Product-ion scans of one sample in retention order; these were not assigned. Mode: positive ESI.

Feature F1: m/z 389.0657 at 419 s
strong (>30%): 195.0364 116.9686
medium (5-30%): 389.0627 371.0551 134.9781

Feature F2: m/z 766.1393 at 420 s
strong (>30%): 746.6091 184.0731
medium (5-30%): 605.5460 580.5380 388.2888 124.9986

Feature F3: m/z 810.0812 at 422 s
strong (>30%): 184.0744
weak (<5%): 124.9996

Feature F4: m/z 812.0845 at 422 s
strong (>30%): 184.0743
medium (5-30%): 810.0449 185.0802
weak (<5%): 528.3401 124.9997

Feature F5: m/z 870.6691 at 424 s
strong (>30%): 812.6171
medium (5-30%): 870.6647 184.0740

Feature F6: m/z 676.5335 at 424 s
strong (>30%): 676.5254 313.2718
medium (5-30%): 658.5098 392.2914 364.2691 364.2587
weak (<5%): 339.2882

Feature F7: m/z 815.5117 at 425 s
strong (>30%): 185.0763 184.0735
medium (5-30%): 186.0768
weak (<5%): 125.0001

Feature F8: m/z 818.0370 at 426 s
strong (>30%): 759.6418 758.5189 184.0734
medium (5-30%): 799.6818 634.5394 186.0770 185.0762
weak (<5%): 465.3503

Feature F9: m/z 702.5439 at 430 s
strong (>30%): 702.5427 339.2904
medium (5-30%): 561.5222 392.3048 364.2596 313.2764 311.2571
weak (<5%): 462.2954 438.3020 313.3027 279.2712 266.2825 265.2578

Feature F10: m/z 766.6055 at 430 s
strong (>30%): 766.6133
medium (5-30%): 625.5614 625.5287 581.5385 580.5425 185.0751 184.0739
weak (<5%): 764.1636 707.4913 581.5710 579.5393 579.5148 188.0788 187.0801 186.0753 125.0013

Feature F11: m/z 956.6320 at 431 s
strong (>30%): 762.6026
medium (5-30%): 956.6242 184.0730

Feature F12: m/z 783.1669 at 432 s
strong (>30%): 723.5366 642.5583 184.0723
weak (<5%): 124.9994

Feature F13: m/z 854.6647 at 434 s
strong (>30%): 796.6206
medium (5-30%): 854.6655 184.0753

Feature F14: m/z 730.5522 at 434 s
strong (>30%): 589.5516 579.5338
medium (5-30%): 392.2842 391.2820 339.2808 338.2799 337.2783 327.2868 296.2942
weak (<5%): 393.2975 340.2873 253.2507 184.0776

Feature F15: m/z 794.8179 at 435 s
strong (>30%): 653.5499 184.0739
medium (5-30%): 735.5402

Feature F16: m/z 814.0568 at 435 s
strong (>30%): 184.0742
medium (5-30%): 186.0783 185.0771
weak (<5%): 811.0981 795.6638 125.0008

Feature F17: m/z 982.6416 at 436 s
strong (>30%): 788.6157
medium (5-30%): 982.6438 184.0741

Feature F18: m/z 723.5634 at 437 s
strong (>30%): 723.5623 582.5428
medium (5-30%): 581.5387 580.5330

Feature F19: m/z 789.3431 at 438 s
strong (>30%): 184.0735
medium (5-30%): 185.0767
weak (<5%): 787.1199 125.0006

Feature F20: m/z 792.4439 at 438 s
strong (>30%): 184.0719
medium (5-30%): 788.6429 607.5658 187.0816 186.0769 185.0744

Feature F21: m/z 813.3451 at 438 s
strong (>30%): 184.0742
medium (5-30%): 794.6583 185.0768 125.0008

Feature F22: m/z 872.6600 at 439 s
strong (>30%): 872.6536 814.6322
medium (5-30%): 184.0738
weak (<5%): 813.5659 439.2737

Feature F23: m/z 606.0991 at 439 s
strong (>30%): 335.1784 297.1252 279.1162 271.2067 223.0529
medium (5-30%): 604.4360 604.4021 550.2610 549.2510 493.1891 361.0905 343.0879 336.1842 280.1163 272.2104 243.1736 241.0626 215.1433 205.0424 193.0426 159.0822 147.0217

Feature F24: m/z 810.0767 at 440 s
strong (>30%): 184.0746
medium (5-30%): 785.6373 750.5702 626.5870 124.9998
weak (<5%): 602.5955 166.0640

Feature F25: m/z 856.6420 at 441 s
strong (>30%): 856.6423
medium (5-30%): 798.6343 184.0745
weak (<5%): 848.6675 848.6427 797.5360 796.5260 791.5643

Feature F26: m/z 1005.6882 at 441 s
strong (>30%): 811.6666
medium (5-30%): 1005.6951 811.5991 184.0730

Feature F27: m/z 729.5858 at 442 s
strong (>30%): 588.5438 393.2951 392.2956 338.2776 337.2771
medium (5-30%): 711.5486 587.5403 460.2809 339.2933 339.2816 308.3354 308.3024 307.3022 295.3098 294.3131 184.0744
weak (<5%): 340.2918 337.2308

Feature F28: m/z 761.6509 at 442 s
strong (>30%): 761.6487 184.0738
weak (<5%): 185.0773

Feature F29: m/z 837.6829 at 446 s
strong (>30%): 837.6777
medium (5-30%): 778.5471 654.5518 184.0740
weak (<5%): 835.0690 819.6764 632.5686 146.9823

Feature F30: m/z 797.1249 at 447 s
strong (>30%): 737.5628 736.5648 613.5710 612.5650 603.0256 184.0735
medium (5-30%): 737.5248

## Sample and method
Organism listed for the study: Homo sapiens/Rattus norvegicus
Study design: Plasma from obese breast cancer survivors in a clinical weight loss study (low carbohydrate or low fat diet) was profiled by LC-MS, alongside rat plasma and mammary fat pad tissue from a parallel weight loss model.
Method: QTOF positive mode
Data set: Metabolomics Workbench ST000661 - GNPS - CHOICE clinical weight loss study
